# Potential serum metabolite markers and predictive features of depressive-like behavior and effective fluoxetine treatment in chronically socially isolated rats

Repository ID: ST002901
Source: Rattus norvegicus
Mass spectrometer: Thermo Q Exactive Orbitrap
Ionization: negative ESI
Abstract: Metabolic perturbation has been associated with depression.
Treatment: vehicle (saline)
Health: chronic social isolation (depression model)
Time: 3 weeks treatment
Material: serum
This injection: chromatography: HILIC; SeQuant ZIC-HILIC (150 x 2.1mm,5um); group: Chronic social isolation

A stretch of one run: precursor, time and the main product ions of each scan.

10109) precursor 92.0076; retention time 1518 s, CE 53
• 60.4971 ... 95
• 71.0492 ... 94
• 81.0734 ... 100

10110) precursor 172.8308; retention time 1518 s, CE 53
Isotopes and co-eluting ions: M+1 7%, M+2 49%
• 59.1474 ... 44
• 67.6394 ... 41
• 77.2559 ... 42
• 129.1086 ... 47
• 141.7592 ... 44
• 150.3962 ... 39
• 154.9485 ... 96
• 172.8304 ... 100

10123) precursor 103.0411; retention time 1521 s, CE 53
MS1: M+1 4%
• 57.0343 ... 42
• 59.0137 ... 70
• 84.1001 ... 32
• 91.9542 ... 27
• 103.0412 ... 100

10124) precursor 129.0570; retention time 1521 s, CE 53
• 84.9437 ... 100
• 91.9750 ... 60
• 98.8660 ... 41
• 109.0425 ... 46

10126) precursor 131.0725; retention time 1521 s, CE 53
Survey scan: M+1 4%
• 54.3017 ... 60
• 67.7433 ... 58
• 85.0665 ... 100
• 88.8168 ... 62
• 113.8500 ... 59

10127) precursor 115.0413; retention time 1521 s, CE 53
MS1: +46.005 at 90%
• 53.7956 ... 74
• 66.2593 ... 88
• 72.3043 ... 74
• 91.9737 ... 100
• 95.6926 ... 88
• 103.6922 ... 92

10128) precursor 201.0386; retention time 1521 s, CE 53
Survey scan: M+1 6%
• 56.3866 ... 23
• 60.3183 ... 26
• 61.5076 ... 26
• 80.0455 ... 30
• 89.0252 ... 100
• 91.5828 ... 28
• 94.0887 ... 27
• 97.5322 ... 25
• 174.5389 ... 27

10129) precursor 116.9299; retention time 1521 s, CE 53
• 56.0353 ... 25
• 71.0500 ... 30
• 99.9269 ... 100
• 116.9299 ... 43

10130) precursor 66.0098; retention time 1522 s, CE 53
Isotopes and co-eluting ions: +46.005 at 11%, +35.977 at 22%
• 54.7551 ... 6
• 66.0097 ... 100

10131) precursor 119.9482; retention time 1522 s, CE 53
• 61.9882 ... 100
• 67.7628 ... 26
• 86.6250 ... 22
• 93.4735 ... 26
• 102.6769 ... 22

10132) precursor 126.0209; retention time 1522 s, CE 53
• 59.7173 ... 92
• 62.5537 ... 72
• 80.5248 ... 83
• 95.1884 ... 85
• 112.6255 ... 98
• 118.1880 ... 100

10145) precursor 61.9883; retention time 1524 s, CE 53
• 61.9883 ... 100

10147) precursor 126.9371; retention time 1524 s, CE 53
• 51.2710 ... 80
• 54.0978 ... 75
• 55.3692 ... 78
• 58.1943 ... 74
• 60.8569 ... 79
• 74.1293 ... 100

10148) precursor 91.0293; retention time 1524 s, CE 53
• 51.3517 ... 23
• 57.0122 ... 21
• 64.4827 ... 22
• 66.5764 ... 23
• 91.0294 ... 100

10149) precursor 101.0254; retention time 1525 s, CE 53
• 57.8748 ... 84
• 59.0948 ... 93
• 59.7216 ... 90
• 77.9088 ... 100
• 96.1809 ... 96

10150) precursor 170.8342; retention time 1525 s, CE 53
• 52.8124 ... 69
• 86.2143 ... 79
• 91.9744 ... 100
• 130.5625 ... 87
• 133.2625 ... 82
• 170.8340 ... 92

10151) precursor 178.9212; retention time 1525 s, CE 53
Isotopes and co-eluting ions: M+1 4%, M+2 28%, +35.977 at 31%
• 53.4112 ... 78
• 60.8683 ... 93
• 60.9941 ... 86
• 62.5481 ... 85
• 72.0757 ... 94
• 82.3395 ... 96
• 106.8417 ... 100

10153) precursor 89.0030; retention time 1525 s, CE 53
• 71.0139 ... 100
• 87.0095 ... 60

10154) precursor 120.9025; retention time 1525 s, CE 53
• 83.6555 ... 100

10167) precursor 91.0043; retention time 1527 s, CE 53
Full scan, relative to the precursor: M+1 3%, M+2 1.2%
• 51.1489 ... 100

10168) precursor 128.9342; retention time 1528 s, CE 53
• 76.4420 ... 33
• 80.7282 ... 32
• 84.9437 ... 100

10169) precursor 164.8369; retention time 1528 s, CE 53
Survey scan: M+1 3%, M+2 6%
• 54.5367 ... 30
• 55.3772 ... 33
• 56.1224 ... 27
• 66.2670 ... 38
• 66.7672 ... 29
• 70.5591 ... 34
• 148.6386 ... 44
• 164.8370 ... 100

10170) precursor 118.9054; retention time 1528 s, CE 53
• 51.8989 ... 77
• 61.0419 ... 87
• 62.0703 ... 72
• 66.9794 ... 74
• 68.0500 ... 79
• 70.0244 ... 83
• 74.8966 ... 87
• 81.9302 ... 81
• 85.0383 ... 91
• 85.9692 ... 100
• 93.0391 ... 74
• 97.9210 ... 81
• 105.1184 ... 76
• 114.9328 ... 95

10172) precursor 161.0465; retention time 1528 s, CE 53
• 50.7998 ... 70
• 50.9951 ... 88
• 51.7969 ... 87
• 51.8495 ... 79
• 53.2492 ... 76
• 57.4884 ... 83
• 136.9982 ... 100

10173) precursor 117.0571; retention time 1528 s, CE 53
• 60.9844 ... 47
• 66.9994 ... 44
• 67.0290 ... 47
• 73.0297 ... 88
• 85.9389 ... 41
• 85.9528 ... 44
• 90.9332 ... 43
• 99.9268 ... 100

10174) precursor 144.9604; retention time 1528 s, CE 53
• 91.4854 ... 82
• 98.2231 ... 100
• 117.5800 ... 72
• 139.4095 ... 89

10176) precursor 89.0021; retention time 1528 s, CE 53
• 71.0140 ... 100
• 72.9932 ... 24
• 87.0091 ... 61

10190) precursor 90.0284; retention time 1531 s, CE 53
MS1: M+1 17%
• 56.4892 ... 4
• 58.6269 ... 5
• 62.3140 ... 5
• 67.5349 ... 4
• 71.1315 ... 5
• 86.3855 ... 5
• 90.0285 ... 100

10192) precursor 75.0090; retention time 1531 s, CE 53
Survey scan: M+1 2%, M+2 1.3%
• 51.0200 ... 9
• 68.1082 ... 9
• 70.4210 ... 10
• 71.7530 ... 10
• 75.0089 ... 100

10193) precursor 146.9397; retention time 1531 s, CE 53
• 61.9883 ... 100
• 87.9258 ... 4
• 120.2515 ... 3
• 128.5367 ... 3
• 131.0900 ... 4

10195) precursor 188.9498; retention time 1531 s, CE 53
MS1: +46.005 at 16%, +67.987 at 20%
• 64.0188 ... 84
• 71.0355 ... 84
• 72.0697 ... 84
• 101.0129 ... 100
• 132.9940 ... 100

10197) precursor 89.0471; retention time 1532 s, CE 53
• 71.0140 ... 100
• 72.9933 ... 17
• 87.0093 ... 65

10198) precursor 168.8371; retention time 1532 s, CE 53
• 66.9873 ... 90
• 80.9709 ... 85
• 88.0646 ... 99
• 116.9930 ... 100

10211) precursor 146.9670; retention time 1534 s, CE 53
• 61.9883 ... 100
• 93.8708 ... 4
• 102.9501 ... 3
• 131.1432 ... 3

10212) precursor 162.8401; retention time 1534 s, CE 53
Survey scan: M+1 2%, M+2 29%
• 84.0072 ... 8
• 98.9418 ... 10
• 155.9398 ... 9
• 162.8405 ... 100

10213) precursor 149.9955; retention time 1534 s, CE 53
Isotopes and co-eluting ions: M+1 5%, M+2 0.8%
• 53.8270 ... 72
• 58.8286 ... 83
• 61.0323 ... 85
• 106.0062 ... 98
• 109.6137 ... 100

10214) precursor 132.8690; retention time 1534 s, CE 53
• 53.1026 ... 8
• 68.6268 ... 10
• 74.7506 ... 10
• 76.9630 ... 10
• 88.3133 ... 10
• 104.7640 ... 10
• 132.8692 ... 100

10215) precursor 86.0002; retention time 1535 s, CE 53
• 56.6321 ... 25
• 59.3782 ... 25
• 64.5816 ... 28
• 65.9833 ... 28
• 71.2705 ... 31
• 80.7502 ... 25
• 86.0002 ... 100

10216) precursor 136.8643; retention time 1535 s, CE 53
• 55.4875 ... 22
• 58.1750 ... 22
• 60.6017 ... 22
• 61.3225 ... 23
• 70.5084 ... 28
• 78.5797 ... 25
• 93.0355 ... 100
• 95.4975 ... 25
• 100.7850 ... 30
• 122.6283 ... 23
• 122.8486 ... 26
• 136.8642 ... 72

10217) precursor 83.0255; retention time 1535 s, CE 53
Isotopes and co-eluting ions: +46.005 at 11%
• 52.9053 ... 32
• 69.4146 ... 29
• 69.4186 ... 32
• 83.0256 ... 100

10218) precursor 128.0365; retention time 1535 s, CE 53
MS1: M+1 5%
• 52.9715 ... 65
• 90.0248 ... 66
• 111.1379 ... 65
• 128.0367 ... 100

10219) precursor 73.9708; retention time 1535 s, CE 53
• 64.9830 ... 100

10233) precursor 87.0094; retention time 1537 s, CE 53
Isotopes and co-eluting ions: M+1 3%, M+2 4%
• 54.8129 ... 29
• 56.5668 ... 25
• 59.7586 ... 24
• 68.3816 ... 30
• 69.6903 ... 27
• 76.3877 ... 30
• 87.0095 ... 100

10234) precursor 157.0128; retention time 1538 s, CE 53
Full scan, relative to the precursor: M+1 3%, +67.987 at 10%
• 69.1724 ... 15
• 89.0250 ... 100
• 91.9745 ... 24
• 93.4853 ... 14
• 149.5788 ... 17

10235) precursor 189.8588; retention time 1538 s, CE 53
• 51.5494 ... 28
• 53.2449 ... 29
• 61.9883 ... 100
• 71.4662 ... 34
• 82.4781 ... 34
• 117.8467 ... 36
• 143.8664 ... 65

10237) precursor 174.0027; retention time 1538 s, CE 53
• 50.0188 ... 9
• 59.9425 ... 9
• 61.9883 ... 100
• 111.9581 ... 9
• 125.1597 ... 12

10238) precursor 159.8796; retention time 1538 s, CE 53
• 57.6063 ... 73
• 65.1615 ... 86
• 84.0190 ... 83
• 95.4994 ... 94
• 123.2016 ... 100
• 133.3195 ... 87

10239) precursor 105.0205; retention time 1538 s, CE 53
• 51.8392 ... 96
• 53.5882 ... 94
• 55.1334 ... 94
• 61.1562 ... 82
• 63.0822 ... 86
• 63.2706 ... 77
• 80.0658 ... 100
• 81.2973 ... 97
• 86.4488 ... 100

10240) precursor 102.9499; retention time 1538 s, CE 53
• 59.0136 ... 100
• 60.0306 ... 37
• 65.0297 ... 28
• 73.0296 ... 52

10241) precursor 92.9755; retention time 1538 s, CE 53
• 64.9105 ... 80
• 65.0146 ... 100
• 78.0605 ... 99

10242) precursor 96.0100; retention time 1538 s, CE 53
• 50.0032 ... 89
• 55.2360 ... 55
• 64.4349 ... 56
• 68.0143 ... 100
• 96.0103 ... 67

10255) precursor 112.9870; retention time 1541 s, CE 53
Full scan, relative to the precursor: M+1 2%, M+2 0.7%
• 50.1238 ... 9
• 52.3290 ... 8
• 63.6823 ... 9
• 66.8553 ... 9
• 68.9958 ... 100
• 92.3797 ... 10
• 109.9386 ... 9

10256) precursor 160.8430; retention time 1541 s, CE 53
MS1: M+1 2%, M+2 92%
• 61.0080 ... 8
• 68.1220 ... 9
• 73.0296 ... 14
• 84.7083 ... 8
• 112.6622 ... 8
• 160.8430 ... 100

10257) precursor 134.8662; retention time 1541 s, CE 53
• 52.3767 ... 11
• 53.5551 ... 10
• 59.5401 ... 11
• 70.5441 ... 10
• 77.8976 ... 12
• 78.1611 ... 13
• 134.8665 ... 100

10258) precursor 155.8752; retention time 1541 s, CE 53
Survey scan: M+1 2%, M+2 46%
• 50.6791 ... 11
• 50.8534 ... 9
• 57.9756 ... 100
• 58.2233 ... 10
• 58.8298 ... 11
• 68.2101 ... 11
• 70.5572 ... 12
• 76.4140 ... 14
• 78.1184 ... 11
• 80.6555 ... 12
• 114.2387 ... 15
• 149.7063 ... 14
• 155.8754 ... 20

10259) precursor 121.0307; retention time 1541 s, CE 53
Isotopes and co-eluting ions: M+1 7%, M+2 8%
• 53.9378 ... 21
• 54.0386 ... 22
• 57.0498 ... 21
• 68.0373 ... 24
• 100.9910 ... 23
• 104.1259 ... 24
• 121.0309 ... 100

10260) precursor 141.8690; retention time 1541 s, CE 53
• 60.7994 ... 95
• 64.0918 ... 93
• 76.1582 ... 96
• 98.2757 ... 100
• 103.8344 ... 99

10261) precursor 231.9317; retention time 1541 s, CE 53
• 51.6810 ... 86
• 56.6177 ... 90
• 61.5043 ... 64
• 100.6494 ... 83
• 108.3970 ... 72
• 131.7534 ... 78
• 134.5246 ... 76
• 161.3046 ... 74
• 213.1456 ... 83
• 215.7664 ... 100

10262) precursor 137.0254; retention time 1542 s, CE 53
• 58.0572 ... 22
• 78.0314 ... 30
• 93.0355 ... 100
• 134.0070 ... 31

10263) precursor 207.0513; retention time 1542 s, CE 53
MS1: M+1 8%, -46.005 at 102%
• 84.9743 ... 81
• 87.4157 ... 74
• 112.8576 ... 92
• 119.1043 ... 100

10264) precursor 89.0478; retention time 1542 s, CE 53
• 71.0140 ... 100
• 72.9934 ... 18
• 87.0093 ... 65

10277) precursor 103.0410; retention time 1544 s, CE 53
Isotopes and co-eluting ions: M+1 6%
• 57.0100 ... 27
• 57.0344 ... 78
• 59.0137 ... 66
• 103.0410 ... 100

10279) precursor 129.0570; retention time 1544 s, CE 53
• 64.3468 ... 86
• 72.6773 ... 100
• 85.8028 ... 83
• 116.9021 ... 100

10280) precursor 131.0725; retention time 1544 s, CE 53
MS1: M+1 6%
• 85.0664 ... 100
• 87.0458 ... 42
• 101.9568 ... 36
• 118.1173 ... 43
• 131.0722 ... 44

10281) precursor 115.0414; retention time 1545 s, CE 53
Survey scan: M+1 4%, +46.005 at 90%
• 56.9661 ... 62
• 67.1186 ... 67
• 78.6880 ... 62
• 81.6821 ... 70
• 83.8082 ... 59
• 91.9738 ... 100
• 94.9775 ... 64

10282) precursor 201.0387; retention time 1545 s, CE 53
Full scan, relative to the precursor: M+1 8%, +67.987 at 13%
• 50.6843 ... 18
• 54.8860 ... 18
• 56.2763 ... 19
• 57.6719 ... 18
• 59.0403 ... 19
• 67.5438 ... 22
• 73.6626 ... 19
• 80.4248 ... 22
• 89.0252 ... 100
• 115.1375 ... 20
• 147.5046 ... 27
• 151.7679 ... 21

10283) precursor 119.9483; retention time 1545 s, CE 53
• 57.4321 ... 15
• 61.9882 ... 100
• 63.5294 ... 17
• 73.9127 ... 19
• 91.4587 ... 18

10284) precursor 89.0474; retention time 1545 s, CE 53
• 71.0139 ... 100
• 72.9933 ... 21
• 87.0094 ... 71

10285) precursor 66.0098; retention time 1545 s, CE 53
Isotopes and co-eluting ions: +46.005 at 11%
• 52.6659 ... 7
• 60.4834 ... 9
• 66.0098 ... 100

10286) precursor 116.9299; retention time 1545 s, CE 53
• 71.0506 ... 53
• 73.0295 ... 42
• 99.9269 ... 100
• 116.9301 ... 49

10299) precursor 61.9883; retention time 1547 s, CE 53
• 61.9883 ... 100

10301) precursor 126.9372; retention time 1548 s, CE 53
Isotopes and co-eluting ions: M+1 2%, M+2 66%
• 53.9742 ... 50
• 66.1485 ... 49
• 74.4770 ... 52
• 78.3160 ... 71
• 82.9464 ... 100
• 84.2725 ... 55
• 91.1622 ... 52

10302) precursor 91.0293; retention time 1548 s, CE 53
• 56.5709 ... 33
• 57.1010 ... 29
• 60.2298 ... 28
• 67.1698 ... 38
• 74.6702 ... 35
• 77.3591 ... 31
• 85.7304 ... 31
• 91.0296 ... 100

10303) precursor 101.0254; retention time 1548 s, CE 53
• 51.3289 ... 89
• 63.2266 ... 98
• 68.3605 ... 87
• 80.0597 ... 95
• 92.1846 ... 90
• 96.1638 ... 100

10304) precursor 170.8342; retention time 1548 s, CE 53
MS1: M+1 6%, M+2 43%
• 74.3413 ... 54
• 88.7288 ... 53
• 124.2330 ... 63
• 133.7213 ... 56
• 170.8344 ... 100

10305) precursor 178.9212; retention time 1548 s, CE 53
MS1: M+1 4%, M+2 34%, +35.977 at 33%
• 56.5269 ... 74
• 57.9754 ... 100
• 58.1807 ... 71
• 70.1055 ... 66
• 75.1886 ... 75
• 145.1726 ... 86

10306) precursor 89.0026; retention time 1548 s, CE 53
• 71.0140 ... 100
• 87.0094 ... 71

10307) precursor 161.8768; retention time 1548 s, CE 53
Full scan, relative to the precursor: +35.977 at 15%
• 73.1011 ... 100
• 110.2915 ... 82
• 137.1871 ... 79
• 147.6290 ... 92
• 154.9314 ... 96

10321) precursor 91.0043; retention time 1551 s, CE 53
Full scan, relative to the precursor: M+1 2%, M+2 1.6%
• 59.6396 ... 88
• 61.2522 ... 100
• 69.5025 ... 92

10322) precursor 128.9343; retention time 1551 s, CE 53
• 52.8059 ... 32
• 54.5948 ... 36
• 55.3371 ... 40
• 65.0049 ... 38
• 82.3241 ... 35
• 83.1286 ... 45
• 84.9436 ... 100
• 89.8743 ... 36
• 90.7270 ... 35
• 113.5485 ... 39

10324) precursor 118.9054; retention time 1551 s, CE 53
• 58.1275 ... 100
• 67.8494 ... 99

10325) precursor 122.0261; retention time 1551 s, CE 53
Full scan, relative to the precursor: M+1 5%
• 52.0028 ... 65
• 61.9883 ... 82
• 64.0434 ... 68
• 93.8755 ... 83
• 94.0308 ... 100

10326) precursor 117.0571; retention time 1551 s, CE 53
• 56.0285 ... 38
• 62.9555 ... 41
• 68.9345 ... 40
• 71.0503 ... 56
• 73.0300 ... 48
• 99.9267 ... 100

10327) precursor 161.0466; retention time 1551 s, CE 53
• 51.1617 ... 82
• 53.0494 ... 87
• 57.4118 ... 86
• 58.5187 ... 85
• 62.7098 ... 80
• 80.6313 ... 85
• 81.1624 ... 96
• 93.6379 ... 84
• 102.5254 ... 99
• 104.8110 ... 100

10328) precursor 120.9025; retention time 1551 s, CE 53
• 53.3789 ... 98
• 103.7250 ... 100

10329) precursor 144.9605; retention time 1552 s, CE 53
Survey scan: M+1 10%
• 54.1805 ... 81
• 70.5384 ... 100
• 81.1467 ... 86
• 91.3981 ... 91
• 125.7062 ... 99

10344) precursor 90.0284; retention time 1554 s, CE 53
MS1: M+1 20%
• 53.6399 ... 6
• 54.0804 ... 6
• 61.7958 ... 6
• 64.2259 ... 6
• 78.9592 ... 7
• 82.5187 ... 7
• 90.0284 ... 100

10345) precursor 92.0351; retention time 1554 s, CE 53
• 51.0972 ... 7
• 56.1503 ... 7
• 69.8893 ... 8
• 87.4445 ... 7
• 92.0353 ... 100

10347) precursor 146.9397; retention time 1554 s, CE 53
• 61.9883 ... 100
• 89.0250 ... 5

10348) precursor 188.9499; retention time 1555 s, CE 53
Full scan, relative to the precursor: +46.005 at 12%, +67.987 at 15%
• 55.3274 ... 54
• 59.2286 ... 56
• 63.5402 ... 55
• 64.8405 ... 77
• 87.2558 ... 70
• 88.1069 ... 55
• 89.4668 ... 55
• 91.6545 ... 58
• 97.2332 ... 62
• 97.3871 ... 64
• 97.5381 ... 67
• 104.3733 ... 57
• 144.9606 ... 100

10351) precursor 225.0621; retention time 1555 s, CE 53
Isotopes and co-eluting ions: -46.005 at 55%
• 56.9631 ... 82
• 69.0965 ... 76
• 96.0474 ... 99
• 145.8836 ... 91
• 188.1706 ... 100
• 202.8915 ... 86
